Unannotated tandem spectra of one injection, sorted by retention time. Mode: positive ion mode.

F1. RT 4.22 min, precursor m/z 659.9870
    mz[102.0656] = 0.153
    mz[131.0669] = 0.225
    mz[133.0834] = 0.175
    mz[219.1186] = 0.162
    mz[247.1543] = 0.181
    mz[460.2804] = 0.150
    mz[602.0203] = 1.000
    mz[631.5004] = 0.148
    mz[640.9985] = 0.181
    mz[658.3552] = 0.304

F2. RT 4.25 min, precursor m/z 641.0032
    mz[188.0175] = 0.110
    mz[214.0577] = 0.160
    mz[263.1411] = 0.103
    mz[469.1109] = 0.128
    mz[497.0100] = 0.132
    mz[539.9979] = 0.157
    mz[602.0209] = 1.000
    mz[603.0239] = 0.547
    mz[620.9709] = 0.123
    mz[641.0051] = 0.172

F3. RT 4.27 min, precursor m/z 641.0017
    mz[139.0453] = 0.076
    mz[166.0865] = 0.094
    mz[198.0785] = 0.096
    mz[363.0528] = 0.077
    mz[595.2906] = 0.090
    mz[602.0259] = 1.000
    mz[603.0276] = 0.131
    mz[611.0443] = 0.101
    mz[631.0040] = 0.145
    mz[640.9942] = 0.085

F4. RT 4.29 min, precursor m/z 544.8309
    mz[102.0664] = 0.244
    mz[131.0729] = 0.268
    mz[133.0838] = 1.000
    mz[134.0866] = 0.277
    mz[147.0295] = 0.196
    mz[161.0669] = 0.168
    mz[177.1120] = 0.829
    mz[277.1362] = 0.211
    mz[393.2222] = 0.190
    mz[424.7221] = 0.208

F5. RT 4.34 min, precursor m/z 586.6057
    mz[124.0797] = 0.332
    mz[133.0855] = 0.932
    mz[175.0935] = 0.264
    mz[177.1120] = 1.000
    mz[196.0883] = 0.267
    mz[221.1355] = 0.341
    mz[232.1289] = 0.401
    mz[265.1576] = 0.200
    mz[270.8365] = 0.217
    mz[558.0131] = 0.499

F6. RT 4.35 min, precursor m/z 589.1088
    mz[113.0548] = 0.175
    mz[133.0857] = 1.000
    mz[146.0940] = 0.140
    mz[155.0938] = 0.187
    mz[177.1121] = 0.722
    mz[188.1057] = 0.208
    mz[221.1386] = 0.292
    mz[558.0166] = 0.420
    mz[572.5174] = 0.167
    mz[586.0447] = 0.180

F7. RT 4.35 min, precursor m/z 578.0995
    mz[123.0805] = 0.206
    mz[133.0850] = 1.000
    mz[177.1134] = 0.282
    mz[210.1165] = 0.271
    mz[237.0793] = 0.216
    mz[262.1204] = 0.187
    mz[306.1551] = 0.193
    mz[338.2303] = 0.193
    mz[482.2680] = 0.204
    mz[500.7547] = 0.183

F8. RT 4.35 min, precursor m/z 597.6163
    mz[124.0785] = 0.368
    mz[131.0692] = 0.172
    mz[133.0842] = 1.000
    mz[146.0936] = 0.182
    mz[175.0955] = 0.172
    mz[177.1101] = 0.555
    mz[193.0976] = 0.140
    mz[196.0851] = 0.202
    mz[232.1214] = 0.144
    mz[595.8333] = 0.133

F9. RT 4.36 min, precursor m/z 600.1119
    mz[102.0647] = 0.163
    mz[117.0913] = 0.150
    mz[124.0778] = 0.184
    mz[133.0842] = 1.000
    mz[152.0553] = 0.133
    mz[166.0880] = 0.172
    mz[177.1089] = 0.591
    mz[178.1122] = 0.207
    mz[221.1381] = 0.346
    mz[232.1249] = 0.132

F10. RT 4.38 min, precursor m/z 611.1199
    mz[102.0618] = 0.168
    mz[126.0415] = 0.158
    mz[133.0848] = 0.622
    mz[146.1056] = 0.207
    mz[177.1091] = 1.000
    mz[178.1181] = 0.165
    mz[221.1322] = 0.377
    mz[349.1801] = 0.146
    mz[438.0839] = 0.150
    mz[595.3439] = 0.195

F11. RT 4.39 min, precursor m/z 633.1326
    mz[102.0685] = 0.235
    mz[117.0902] = 0.161
    mz[124.0788] = 0.182
    mz[133.0847] = 1.000
    mz[135.0953] = 0.167
    mz[177.1118] = 0.802
    mz[221.1360] = 0.170
    mz[232.1298] = 0.161
    mz[239.1490] = 0.136
    mz[393.2137] = 0.147

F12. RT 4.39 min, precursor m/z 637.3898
    mz[102.0660] = 0.169
    mz[133.0850] = 1.000
    mz[134.0910] = 0.191
    mz[144.0766] = 0.212
    mz[146.0903] = 0.167
    mz[175.0926] = 0.143
    mz[177.1110] = 0.363
    mz[210.1165] = 0.152
    mz[221.1364] = 0.200
    mz[602.0254] = 0.438

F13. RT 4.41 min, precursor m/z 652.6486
    mz[113.0573] = 0.133
    mz[124.0781] = 0.142
    mz[133.0840] = 1.000
    mz[146.0922] = 0.091
    mz[174.0705] = 0.114
    mz[177.1084] = 0.432
    mz[188.1014] = 0.164
    mz[190.1214] = 0.108
    mz[221.1355] = 0.090
    mz[254.1465] = 0.093

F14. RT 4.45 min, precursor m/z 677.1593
    mz[102.0672] = 0.151
    mz[117.0881] = 0.114
    mz[133.0838] = 1.000
    mz[146.0893] = 0.154
    mz[175.0915] = 0.150
    mz[177.1112] = 0.719
    mz[178.1111] = 0.094
    mz[221.1403] = 0.126
    mz[265.1653] = 0.119
    mz[309.1859] = 0.123

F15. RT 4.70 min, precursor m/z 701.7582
    mz[117.0885] = 0.349
    mz[133.0816] = 0.726
    mz[161.1186] = 0.151
    mz[177.1126] = 0.900
    mz[188.0955] = 0.251
    mz[222.1435] = 0.181
    mz[234.1355] = 0.152
    mz[243.1355] = 0.151
    mz[644.0084] = 1.000
    mz[645.0071] = 0.165

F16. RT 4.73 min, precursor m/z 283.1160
    mz[97.0658] = 0.222
    mz[115.0752] = 0.225
    mz[119.0473] = 1.000
    mz[120.0557] = 0.256
    mz[134.1033] = 0.150
    mz[145.0222] = 0.142
    mz[177.1232] = 0.320
    mz[190.0537] = 0.135
    mz[195.1406] = 0.146
    mz[236.1972] = 0.215

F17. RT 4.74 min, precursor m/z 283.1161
    mz[109.0966] = 0.113
    mz[119.0468] = 1.000
    mz[120.0500] = 0.103
    mz[123.1153] = 0.109
    mz[149.1321] = 0.179
    mz[177.1257] = 0.126
    mz[195.1330] = 0.187
    mz[208.1285] = 0.252
    mz[236.1969] = 0.315
    mz[264.1966] = 0.108

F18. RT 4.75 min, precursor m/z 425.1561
    mz[119.0470] = 0.099
    mz[120.0635] = 0.058
    mz[175.0042] = 0.074
    mz[193.0790] = 0.091
    mz[200.0840] = 0.073
    mz[218.9762] = 0.060
    mz[347.1161] = 0.078
    mz[379.1130] = 0.103
    mz[409.0797] = 0.094
    mz[425.1543] = 1.000

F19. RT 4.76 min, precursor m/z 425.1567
    mz[119.0478] = 0.159
    mz[121.0828] = 0.086
    mz[169.0448] = 0.099
    mz[184.0495] = 0.119
    mz[195.0257] = 0.087
    mz[222.9900] = 0.094
    mz[264.1119] = 0.089
    mz[319.0006] = 0.109
    mz[365.1992] = 0.104
    mz[425.1522] = 1.000

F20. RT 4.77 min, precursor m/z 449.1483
    mz[100.1220] = 0.121
    mz[163.0116] = 0.314
    mz[225.1964] = 0.417
    mz[227.0396] = 0.126
    mz[240.0499] = 0.115
    mz[337.0197] = 1.000
    mz[338.0219] = 0.136
    mz[393.0836] = 0.860
    mz[394.0767] = 0.103
    mz[407.0211] = 0.092

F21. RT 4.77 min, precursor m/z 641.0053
    mz[133.0833] = 0.268
    mz[184.0444] = 0.100
    mz[209.9085] = 0.172
    mz[226.0794] = 0.114
    mz[418.9630] = 0.129
    mz[545.0294] = 0.105
    mz[551.2201] = 0.098
    mz[579.2990] = 0.098
    mz[602.0155] = 1.000
    mz[603.0447] = 0.107

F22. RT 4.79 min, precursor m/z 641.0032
    mz[133.0834] = 0.363
    mz[177.1093] = 0.322
    mz[178.1118] = 0.253
    mz[210.1200] = 0.322
    mz[307.9888] = 0.302
    mz[308.8741] = 0.312
    mz[480.0619] = 0.291
    mz[602.0206] = 1.000
    mz[603.0175] = 0.358
    mz[641.0030] = 0.268

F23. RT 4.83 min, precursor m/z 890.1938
    mz[133.0911] = 0.120
    mz[219.0583] = 0.133
    mz[269.1684] = 1.000
    mz[299.0928] = 0.141
    mz[327.9703] = 0.113
    mz[441.1378] = 0.144
    mz[559.1118] = 0.116
    mz[644.0129] = 0.391
    mz[645.0117] = 0.187
    mz[652.9093] = 0.170

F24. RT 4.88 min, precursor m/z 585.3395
    mz[123.1176] = 0.445
    mz[125.1018] = 0.188
    mz[202.1104] = 0.463
    mz[216.1203] = 0.893
    mz[309.0693] = 0.205
    mz[346.9901] = 0.217
    mz[371.2191] = 1.000
    mz[558.0126] = 0.670
    mz[560.0255] = 0.238
    mz[585.3450] = 0.586

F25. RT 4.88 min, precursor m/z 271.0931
    mz[109.1012] = 0.117
    mz[129.0681] = 0.198
    mz[151.0722] = 0.122
    mz[155.0602] = 0.086
    mz[174.8983] = 0.127
    mz[183.1723] = 0.111
    mz[225.1544] = 0.098
    mz[240.2299] = 1.000
    mz[241.2303] = 0.197
    mz[254.2508] = 0.170

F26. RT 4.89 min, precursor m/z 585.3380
    mz[177.0988] = 0.135
    mz[202.1022] = 0.260
    mz[216.1193] = 1.000
    mz[242.1347] = 0.161
    mz[274.9386] = 0.109
    mz[324.2109] = 0.263
    mz[371.2154] = 0.698
    mz[453.3052] = 0.114
    mz[558.0264] = 0.208
    mz[585.3368] = 0.394

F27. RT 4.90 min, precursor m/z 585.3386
    mz[99.0470] = 0.079
    mz[159.0655] = 0.168
    mz[202.1085] = 0.158
    mz[216.1218] = 1.000
    mz[217.1236] = 0.073
    mz[248.0000] = 0.076
    mz[324.2188] = 0.100
    mz[371.2133] = 0.112
    mz[372.2278] = 0.087
    mz[558.0244] = 0.352

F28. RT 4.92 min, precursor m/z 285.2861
    mz[95.0841] = 0.083
    mz[184.1782] = 0.041
    mz[240.2319] = 1.000
    mz[241.2356] = 0.201
    mz[285.2854] = 0.127

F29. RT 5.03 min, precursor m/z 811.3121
    mz[321.1949] = 0.116
    mz[425.1355] = 1.000
    mz[426.1398] = 0.362
    mz[484.9774] = 0.096
    mz[622.0206] = 0.124
    mz[644.0150] = 0.211
    mz[680.6517] = 0.109
    mz[719.3834] = 0.150
    mz[747.9361] = 0.109
    mz[777.4282] = 0.127

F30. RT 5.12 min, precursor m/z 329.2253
    mz[151.0988] = 0.203
    mz[165.9783] = 0.136
    mz[189.0742] = 0.150
    mz[230.1868] = 0.136
    mz[233.0631] = 0.130
    mz[246.1121] = 0.141
    mz[248.1556] = 0.121
    mz[250.0048] = 0.118
    mz[290.1664] = 0.140
    mz[329.2249] = 1.000

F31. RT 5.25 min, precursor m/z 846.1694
    mz[164.9657] = 0.058
    mz[200.0379] = 0.063
    mz[225.1463] = 0.173
    mz[259.1082] = 0.063
    mz[355.0968] = 0.065
    mz[476.2123] = 0.055
    mz[644.0122] = 1.000
    mz[645.0241] = 0.176
    mz[674.6841] = 0.056
    mz[808.0035] = 0.068

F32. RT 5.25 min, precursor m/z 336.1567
    mz[99.1009] = 0.185
    mz[122.9108] = 0.116
    mz[123.1190] = 0.185
    mz[124.1082] = 0.125
    mz[136.0529] = 1.000
    mz[138.0593] = 0.207
    mz[172.1188] = 0.105
    mz[201.1669] = 0.104
    mz[283.1647] = 0.148
    mz[295.1956] = 0.160

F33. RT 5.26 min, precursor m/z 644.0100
    mz[102.0636] = 0.266
    mz[232.9243] = 0.182
    mz[301.1785] = 0.172
    mz[329.9745] = 0.213
    mz[349.0247] = 0.225
    mz[481.2312] = 0.178
    mz[582.0046] = 0.207
    mz[602.0217] = 1.000
    mz[617.9857] = 0.164
    mz[639.9696] = 0.174

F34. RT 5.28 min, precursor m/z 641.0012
    mz[95.0841] = 0.101
    mz[151.9806] = 0.112
    mz[333.6618] = 0.096
    mz[429.1061] = 0.111
    mz[451.2385] = 0.110
    mz[469.1060] = 0.099
    mz[517.0045] = 0.129
    mz[582.0032] = 0.098
    mz[602.0194] = 1.000
    mz[603.0406] = 0.240

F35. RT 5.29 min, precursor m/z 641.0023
    mz[155.0940] = 0.164
    mz[181.1217] = 0.194
    mz[194.0119] = 0.175
    mz[211.1426] = 0.162
    mz[290.0141] = 0.197
    mz[556.9584] = 0.165
    mz[574.9719] = 0.182
    mz[602.0189] = 1.000
    mz[603.0239] = 0.323
    mz[641.0061] = 0.272

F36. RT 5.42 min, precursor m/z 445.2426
    mz[101.0587] = 0.116
    mz[111.0414] = 0.399
    mz[155.0690] = 1.000
    mz[156.0738] = 0.075
    mz[173.0789] = 0.543
    mz[174.0806] = 0.070
    mz[217.1056] = 0.224
    mz[255.1576] = 0.108
    mz[345.1496] = 0.068
    mz[445.2411] = 0.232

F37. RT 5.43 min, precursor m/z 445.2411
    mz[111.0434] = 0.459
    mz[129.0533] = 0.344
    mz[155.0691] = 1.000
    mz[156.0728] = 0.101
    mz[173.0782] = 0.737
    mz[174.0811] = 0.105
    mz[217.1046] = 0.239
    mz[255.1565] = 0.139
    mz[345.1443] = 0.111
    mz[445.2460] = 0.153

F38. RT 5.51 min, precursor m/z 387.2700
    mz[150.9057] = 0.113
    mz[155.0813] = 0.109
    mz[172.9400] = 0.097
    mz[190.9623] = 0.108
    mz[209.1567] = 0.096
    mz[261.0735] = 0.101
    mz[266.1677] = 0.109
    mz[299.1891] = 0.104
    mz[315.0581] = 0.112
    mz[387.2709] = 1.000

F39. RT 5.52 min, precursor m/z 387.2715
    mz[98.9732] = 0.101
    mz[141.0641] = 0.040
    mz[154.9302] = 0.047
    mz[172.9407] = 0.057
    mz[177.9707] = 0.047
    mz[254.1238] = 0.066
    mz[336.0257] = 0.044
    mz[343.1669] = 0.044
    mz[385.1590] = 0.050
    mz[387.2679] = 1.000

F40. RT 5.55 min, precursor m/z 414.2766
    mz[167.0903] = 0.050
    mz[209.1265] = 0.073
    mz[231.0988] = 0.042
    mz[237.1252] = 1.000
    mz[238.1255] = 0.145
    mz[240.1362] = 0.042
    mz[285.0759] = 0.041
    mz[315.1706] = 0.455
    mz[316.1754] = 0.161
    mz[332.0356] = 0.044

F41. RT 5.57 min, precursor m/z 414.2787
    mz[113.0597] = 0.074
    mz[119.0829] = 0.200
    mz[135.1128] = 0.080
    mz[186.9972] = 0.076
    mz[209.1327] = 0.113
    mz[237.1264] = 1.000
    mz[238.1290] = 0.245
    mz[315.1705] = 0.344
    mz[315.2068] = 0.089
    mz[316.1811] = 0.094

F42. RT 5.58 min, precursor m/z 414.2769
    mz[100.1084] = 0.071
    mz[133.0646] = 0.086
    mz[149.0895] = 0.063
    mz[153.0196] = 0.067
    mz[167.0812] = 0.068
    mz[181.0960] = 0.099
    mz[202.1604] = 0.072
    mz[237.1247] = 1.000
    mz[238.1277] = 0.323
    mz[315.1739] = 0.374

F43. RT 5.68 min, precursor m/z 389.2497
    mz[118.9871] = 0.018
    mz[163.0750] = 0.022
    mz[185.1151] = 0.021
    mz[207.0247] = 0.020
    mz[215.1220] = 0.142
    mz[248.2350] = 0.021
    mz[269.2659] = 0.019
    mz[272.8264] = 0.024
    mz[375.9537] = 0.020
    mz[389.2473] = 1.000

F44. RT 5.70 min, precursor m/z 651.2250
    mz[211.0998] = 0.138
    mz[268.2638] = 0.145
    mz[335.1396] = 0.150
    mz[337.1053] = 1.000
    mz[391.1849] = 0.124
    mz[475.0440] = 0.143
    mz[498.9510] = 0.184
    mz[518.4387] = 0.127
    mz[549.3057] = 0.121
    mz[555.0861] = 0.119

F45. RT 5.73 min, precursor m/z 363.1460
    mz[169.0507] = 0.135
    mz[171.0368] = 0.117
    mz[270.0238] = 0.144
    mz[317.1435] = 0.819
    mz[335.0925] = 0.141
    mz[335.1544] = 1.000
    mz[336.1556] = 0.246
    mz[336.1994] = 0.121
    mz[345.1294] = 0.131
    mz[353.1666] = 0.413

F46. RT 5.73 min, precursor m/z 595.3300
    mz[97.0540] = 0.094
    mz[201.1290] = 0.096
    mz[317.1390] = 0.445
    mz[318.1409] = 0.267
    mz[323.1546] = 0.097
    mz[335.1528] = 1.000
    mz[337.1585] = 0.096
    mz[353.1616] = 0.492
    mz[539.2721] = 0.108
    mz[595.3246] = 0.128

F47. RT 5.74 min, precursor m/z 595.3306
    mz[144.0850] = 0.164
    mz[149.0535] = 0.113
    mz[314.0159] = 0.127
    mz[317.1423] = 0.485
    mz[323.1568] = 0.110
    mz[335.1523] = 1.000
    mz[336.1581] = 0.217
    mz[353.1642] = 0.482
    mz[388.9543] = 0.115
    mz[539.2746] = 0.180

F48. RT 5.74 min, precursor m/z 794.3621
    mz[292.2100] = 0.191
    mz[323.1541] = 0.143
    mz[338.0748] = 0.114
    mz[404.1417] = 0.122
    mz[495.2547] = 0.112
    mz[614.3101] = 0.112
    mz[713.9442] = 0.125
    mz[734.3337] = 0.425
    mz[735.3552] = 0.120
    mz[794.3583] = 1.000

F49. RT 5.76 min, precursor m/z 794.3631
    mz[121.0671] = 0.347
    mz[152.0682] = 0.426
    mz[162.1213] = 0.441
    mz[203.0647] = 0.370
    mz[352.2263] = 0.593
    mz[671.9261] = 0.370
    mz[674.3220] = 0.755
    mz[729.9771] = 0.355
    mz[734.3553] = 1.000
    mz[735.3353] = 0.622

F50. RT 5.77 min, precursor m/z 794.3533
    mz[170.1034] = 0.138
    mz[292.2091] = 0.317
    mz[352.2484] = 0.173
    mz[424.0886] = 0.210
    mz[587.8986] = 0.141
    mz[674.3180] = 0.155
    mz[675.3073] = 0.142
    mz[709.9046] = 0.142
    mz[734.3260] = 0.281
    mz[794.3537] = 1.000

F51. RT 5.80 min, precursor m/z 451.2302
    mz[106.0655] = 0.042
    mz[191.1415] = 0.193
    mz[203.1409] = 0.083
    mz[353.1964] = 0.043
    mz[353.2488] = 1.000
    mz[354.2503] = 0.230
    mz[451.2342] = 0.908

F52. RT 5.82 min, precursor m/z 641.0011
    mz[210.8820] = 0.176
    mz[236.0693] = 0.169
    mz[238.0450] = 0.153
    mz[331.2248] = 0.176
    mz[344.8092] = 0.169
    mz[475.2062] = 0.243
    mz[520.8940] = 0.156
    mz[602.0202] = 1.000
    mz[603.0278] = 0.189
    mz[641.0067] = 0.201

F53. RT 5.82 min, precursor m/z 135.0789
    mz[106.0788] = 0.103
    mz[107.0445] = 1.000
    mz[108.0339] = 0.103
    mz[108.0483] = 0.107
    mz[116.0580] = 0.081
    mz[120.0494] = 0.072
    mz[121.0575] = 0.168

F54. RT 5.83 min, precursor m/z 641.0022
    mz[233.0868] = 0.245
    mz[297.9821] = 0.273
    mz[313.2078] = 0.265
    mz[371.2169] = 0.271
    mz[475.2070] = 0.341
    mz[540.0128] = 0.358
    mz[542.0134] = 0.315
    mz[602.0248] = 1.000
    mz[604.0200] = 0.327
    mz[637.9800] = 0.265

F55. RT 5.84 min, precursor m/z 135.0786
    mz[95.0476] = 0.147
    mz[107.0483] = 1.000
    mz[119.0464] = 0.115
    mz[135.0797] = 0.113

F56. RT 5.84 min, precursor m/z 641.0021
    mz[284.1109] = 0.183
    mz[310.9863] = 0.297
    mz[476.2100] = 0.155
    mz[477.9941] = 0.160
    mz[478.1904] = 0.153
    mz[479.8410] = 0.151
    mz[602.0234] = 1.000
    mz[619.9730] = 0.155
    mz[639.2996] = 0.425
    mz[641.0099] = 0.182

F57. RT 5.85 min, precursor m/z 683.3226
    mz[177.1076] = 0.178
    mz[235.1558] = 0.153
    mz[272.9911] = 0.139
    mz[279.1952] = 0.142
    mz[345.0892] = 0.128
    mz[539.0331] = 0.129
    mz[545.1909] = 0.143
    mz[555.9972] = 0.132
    mz[622.0284] = 0.143
    mz[683.3298] = 1.000

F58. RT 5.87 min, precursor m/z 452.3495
    mz[100.1100] = 0.049
    mz[158.0750] = 0.055
    mz[175.1448] = 0.071
    mz[191.1390] = 0.147
    mz[297.1790] = 0.067
    mz[298.1842] = 0.068
    mz[353.2460] = 1.000
    mz[354.2456] = 0.355
    mz[355.2477] = 0.057
    mz[365.0114] = 0.047

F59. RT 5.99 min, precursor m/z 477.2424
    mz[100.0749] = 0.113
    mz[153.1295] = 0.120
    mz[159.0571] = 0.183
    mz[161.9647] = 0.121
    mz[162.1452] = 0.112
    mz[373.2640] = 0.115
    mz[397.1742] = 0.165
    mz[406.1259] = 0.138
    mz[409.1911] = 0.116
    mz[477.2427] = 1.000

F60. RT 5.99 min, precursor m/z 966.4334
    mz[343.1809] = 0.165
    mz[345.2304] = 0.176
    mz[489.2486] = 0.200
    mz[685.6416] = 0.174
    mz[789.3428] = 0.186
    mz[846.4045] = 0.186
    mz[864.8033] = 0.200
    mz[906.4020] = 0.370
    mz[907.4070] = 0.209
    mz[966.4317] = 1.000

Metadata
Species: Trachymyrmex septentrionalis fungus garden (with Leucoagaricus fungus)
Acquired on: maXis
Extract: dichloromethane-methanol 2:1
Latitude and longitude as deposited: 34.41 N, 78.98 W
Method: UPLC C18 reversed phase, maXis Q-TOF, ESI positive
Setting: North Carolina (colony collection site)
Material: fungus garden
Health: healthy
Dataset: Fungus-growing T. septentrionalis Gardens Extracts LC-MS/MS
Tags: Trachymyrmex septentrionalis
